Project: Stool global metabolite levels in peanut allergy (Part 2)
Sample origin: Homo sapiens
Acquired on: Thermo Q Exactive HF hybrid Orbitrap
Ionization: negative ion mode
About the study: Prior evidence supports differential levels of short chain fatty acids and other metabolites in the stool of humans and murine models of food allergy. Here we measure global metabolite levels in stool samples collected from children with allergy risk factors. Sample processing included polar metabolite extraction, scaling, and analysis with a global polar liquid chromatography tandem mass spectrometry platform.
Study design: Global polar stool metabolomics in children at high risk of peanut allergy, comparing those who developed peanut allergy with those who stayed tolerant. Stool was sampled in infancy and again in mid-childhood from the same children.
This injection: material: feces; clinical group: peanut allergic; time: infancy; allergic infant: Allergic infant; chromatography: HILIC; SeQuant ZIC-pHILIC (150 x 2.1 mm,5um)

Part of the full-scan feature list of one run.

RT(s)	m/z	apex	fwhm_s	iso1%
1049	129.055	4.6e4	36	-
1049	93.018	4.2e4	17	-
1052	111.019	5.2e4	50	-
1053	73.028	1.5e5	80	-
1053	75.008	4.7e4	292	-
1054	89.039	6.0e4	13	-
1056	96.976	4.2e4	17	-
1060	94.992	4.4e4	45	-
1066	95.979	7.9e4	121	11
1067	91.039	6.3e4	9	-
1067	117.018	4.9e4	31	-
1070	101.060	6.6e4	31	-
1070	89.038	6.1e4	17	-
1070	129.055	4.5e4	18	-
1074	105.935	4.2e4	51	-
1078	140.965	5.3e4	86	-
1082	94.992	4.6e4	17	-
1085	171.125	4.5e4	30	-
1088	102.055	6.6e4	51	-
1092	89.008	5.9e4	26	-
1094	96.976	4.3e4	21	-
1097	317.146	9.8e4	31	-
1097	129.055	4.1e4	19	-
1100	89.039	5.9e4	10	-
1101	127.076	6.2e4	49	-
1101	180.958	4.2e4	12	-
1104	89.008	5.8e4	10	-
1105	89.038	5.0e4	6	-
1105	96.959	4.9e4	75	-
1108	117.019	4.7e4	18	-
1114	89.008	6.2e4	13	-
1114	174.985	4.4e4	58	-
1117	294.903	8.5e4	141	-
1118	334.896	4.6e4	90	-
1121	228.932	1.6e5	184	-
1122	328.879	4.4e4	146	-
1124	122.967	1.8e5	77	-
1124	134.960	7.2e4	162	-
1124	180.958	4.8e4	94	-
1125	157.123	1.6e5	64	-
1125	246.930	4.4e4	179	-
1125	96.959	4.3e4	22	-
1126	222.915	1.1e5	179	-
1127	105.935	4.7e4	38	-
1129	140.965	6.1e4	44	-
1130	74.993	1.0e5	105	-
1130	117.018	4.8e4	27	-
1133	89.008	6.1e4	18	-
1134	94.992	5.7e4	62	-
1134	111.019	5.3e4	44	-
1135	122.967	1.7e5	9	-
1140	101.023	6.8e4	47	-
1144	89.038	5.8e4	10	-
1145	89.008	6.5e4	13	-
1148	121.029	1.7e5	115	5
1148	101.060	8.3e4	83	4
1148	92.021	6.5e4	67	-
1148	101.023	6.3e4	5	-
1148	105.935	4.6e4	36	-
1149	89.009	5.8e4	5	-
1149	76.969	4.4e4	11	-
1151	89.038	6.9e4	12	-
1151	91.039	6.7e4	128	-
1152	94.992	5.5e4	12	-
1156	313.186	8.7e4	27	13
1156	165.055	8.0e4	350	-
1156	127.076	6.4e4	65	-
1156	111.019	4.5e4	29	-
1157	229.080	1.8e5	23	8
1157	291.055	6.3e4	23	-
1160	153.112	1.1e5	18	-
1160	89.009	6.1e4	11	-
1160	145.129	5.9e4	10	-
1160	145.066	5.1e4	5	-
1161	185.090	1.6e5	22	6
1161	101.023	7.3e4	82	-
1161	219.066	6.3e4	23	-
1161	96.976	4.7e4	14	-
1161	93.018	4.7e4	29	-
1161	285.038	4.1e4	28	-
1162	230.076	9.5e4	28	-
1162	166.054	9.5e4	332	-
1162	251.062	8.7e4	22	4
1162	171.138	6.8e4	497	-
1162	89.038	6.6e4	7	-
1162	357.027	5.5e4	36	14
1162	174.985	4.2e4	31	-
1163	102.055	6.9e4	52	-
1163	151.039	4.2e4	106	-
1169	74.993	1.1e5	28	10
1169	89.008	6.9e4	9	-
1170	96.959	4.4e4	54	-
1171	105.935	5.3e4	29	-
1174	129.055	5.1e4	141	-
1175	89.009	5.7e4	18	-
1175	117.018	5.0e4	53	-
1179	111.019	5.1e4	23	-
1180	89.039	6.4e4	15	-
1180	102.055	5.8e4	18	-
1185	122.967	1.6e5	47	-
